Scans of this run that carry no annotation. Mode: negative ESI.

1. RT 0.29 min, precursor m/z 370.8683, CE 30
strong (>30%): 370.8684
medium (5-30%): 352.8578
weak (<5%): 274.8804 292.8914 334.8463

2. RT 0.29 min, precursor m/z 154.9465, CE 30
strong (>30%): 59.0127
medium (5-30%): 154.9465
weak (<5%): 58.9834

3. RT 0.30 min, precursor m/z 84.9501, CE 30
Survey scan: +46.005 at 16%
strong (>30%): 84.9502
weak (<5%): 68.9552

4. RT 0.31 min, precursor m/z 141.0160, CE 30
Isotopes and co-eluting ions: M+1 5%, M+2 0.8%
strong (>30%): 59.0127
medium (5-30%): 141.0198

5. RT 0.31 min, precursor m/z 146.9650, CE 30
strong (>30%): 61.9872
weak (<5%): 146.9652

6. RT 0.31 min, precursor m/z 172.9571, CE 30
strong (>30%): 154.9465
medium (5-30%): 172.9572

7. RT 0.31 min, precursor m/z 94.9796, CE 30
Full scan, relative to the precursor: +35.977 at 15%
strong (>30%): 76.9690 94.9796
medium (5-30%): 79.9563

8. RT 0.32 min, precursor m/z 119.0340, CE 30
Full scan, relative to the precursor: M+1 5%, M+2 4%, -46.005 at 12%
strong (>30%): 79.9563
medium (5-30%): 61.9872
weak (<5%): 56.0167 77.0548 80.0932 85.8760 89.8698

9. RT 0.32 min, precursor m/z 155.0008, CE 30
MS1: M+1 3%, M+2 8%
strong (>30%): 59.0127

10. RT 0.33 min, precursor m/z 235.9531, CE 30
strong (>30%): 61.9872
medium (5-30%): 59.0127 217.9092

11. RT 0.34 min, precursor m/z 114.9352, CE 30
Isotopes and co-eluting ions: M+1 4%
strong (>30%): 114.9354
weak (<5%): 71.0127 71.0493 97.9303

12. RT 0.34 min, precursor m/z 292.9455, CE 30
strong (>30%): 274.8808
medium (5-30%): 232.9244

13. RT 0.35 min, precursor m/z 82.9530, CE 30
strong (>30%): 82.9531
weak (<5%): 66.9581

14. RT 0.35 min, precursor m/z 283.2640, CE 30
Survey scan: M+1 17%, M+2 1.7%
strong (>30%): 283.2642
weak (<5%): 282.9518 283.1105

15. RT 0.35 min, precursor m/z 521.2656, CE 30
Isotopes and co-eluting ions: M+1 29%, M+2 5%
strong (>30%): 521.2657
weak (<5%): 220.0974 458.2694

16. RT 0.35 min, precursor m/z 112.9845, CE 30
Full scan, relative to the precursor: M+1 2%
strong (>30%): 68.9947
medium (5-30%): 112.9847

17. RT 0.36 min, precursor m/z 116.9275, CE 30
strong (>30%): 116.9276
medium (5-30%): 99.9247
weak (<5%): 73.0284

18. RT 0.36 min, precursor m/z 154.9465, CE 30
strong (>30%): 59.0127
medium (5-30%): 154.9465

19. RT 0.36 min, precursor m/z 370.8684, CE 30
strong (>30%): 370.8683
medium (5-30%): 352.8576
weak (<5%): 274.8805 292.8912

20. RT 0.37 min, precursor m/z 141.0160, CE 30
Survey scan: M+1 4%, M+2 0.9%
strong (>30%): 59.0128
medium (5-30%): 141.0199

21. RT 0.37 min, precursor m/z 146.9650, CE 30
strong (>30%): 61.9872
weak (<5%): 61.9556

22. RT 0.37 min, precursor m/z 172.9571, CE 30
strong (>30%): 154.9465
medium (5-30%): 172.9572

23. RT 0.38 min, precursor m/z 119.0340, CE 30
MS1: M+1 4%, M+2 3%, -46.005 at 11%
strong (>30%): 79.9563
medium (5-30%): 61.9872
weak (<5%): 57.0082 82.0014

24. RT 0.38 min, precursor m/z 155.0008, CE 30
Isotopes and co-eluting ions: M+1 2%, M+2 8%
strong (>30%): 59.0127

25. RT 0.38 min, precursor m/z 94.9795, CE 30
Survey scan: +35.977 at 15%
strong (>30%): 76.9689 94.9796
medium (5-30%): 79.9563

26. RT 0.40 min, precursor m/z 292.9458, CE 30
strong (>30%): 274.8808
medium (5-30%): 232.9244

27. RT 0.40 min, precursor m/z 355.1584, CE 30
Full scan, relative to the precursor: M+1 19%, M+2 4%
strong (>30%): 229.0900 337.1477 355.1582
medium (5-30%): 99.0805 173.0997 179.1069 239.1285 253.0901 254.0979 271.1007 289.1443 290.1521 298.0877 311.1684
weak (<5%): 101.0597 125.0597 155.0704 163.0756 181.0862 201.0948 205.0864 219.0659 227.1104 245.1540 251.0922 255.1057 263.1652 269.0854 293.1577 309.1528

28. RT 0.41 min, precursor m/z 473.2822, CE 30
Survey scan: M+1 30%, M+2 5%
strong (>30%): 473.2821

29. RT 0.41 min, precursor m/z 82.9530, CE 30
strong (>30%): 82.9530
weak (<5%): 66.9581

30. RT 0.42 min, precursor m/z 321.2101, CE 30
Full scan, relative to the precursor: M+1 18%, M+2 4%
strong (>30%): 321.2102
medium (5-30%): 96.9590

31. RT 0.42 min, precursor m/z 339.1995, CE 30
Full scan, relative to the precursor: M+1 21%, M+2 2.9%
strong (>30%): 339.1996
weak (<5%): 256.9027

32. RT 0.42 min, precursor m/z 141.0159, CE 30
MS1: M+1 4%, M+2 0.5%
strong (>30%): 59.0127
medium (5-30%): 141.0198

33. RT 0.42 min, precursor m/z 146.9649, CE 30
strong (>30%): 61.9872

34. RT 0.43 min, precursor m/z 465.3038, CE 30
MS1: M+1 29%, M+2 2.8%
strong (>30%): 465.3038
medium (5-30%): 96.9591

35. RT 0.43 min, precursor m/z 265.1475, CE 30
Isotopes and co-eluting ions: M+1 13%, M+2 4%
strong (>30%): 265.1478
medium (5-30%): 96.9590

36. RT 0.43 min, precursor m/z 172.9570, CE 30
strong (>30%): 154.9465
medium (5-30%): 172.9571

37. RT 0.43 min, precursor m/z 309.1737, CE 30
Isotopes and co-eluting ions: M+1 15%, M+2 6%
strong (>30%): 309.1739
medium (5-30%): 96.9590

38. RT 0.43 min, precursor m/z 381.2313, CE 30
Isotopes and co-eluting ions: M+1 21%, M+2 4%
strong (>30%): 381.2314
weak (<5%): 96.9590

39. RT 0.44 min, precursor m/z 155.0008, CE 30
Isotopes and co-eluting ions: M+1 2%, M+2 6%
strong (>30%): 59.0127
weak (<5%): 58.9834

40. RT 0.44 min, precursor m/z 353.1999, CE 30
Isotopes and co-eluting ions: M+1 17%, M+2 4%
strong (>30%): 353.1996
weak (<5%): 96.9590

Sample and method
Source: Mus musculus
Acquired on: Thermo Q Exactive HF-X Orbitrap
Study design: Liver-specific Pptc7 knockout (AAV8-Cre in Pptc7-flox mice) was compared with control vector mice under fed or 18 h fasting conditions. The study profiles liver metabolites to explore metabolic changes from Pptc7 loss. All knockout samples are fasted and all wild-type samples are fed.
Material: Liver
Genotype: wild type
Method: HILIC negative mode
Extract: acetonitrile/methanol/water 4/4/2
Treatment: fed (control)
Dataset: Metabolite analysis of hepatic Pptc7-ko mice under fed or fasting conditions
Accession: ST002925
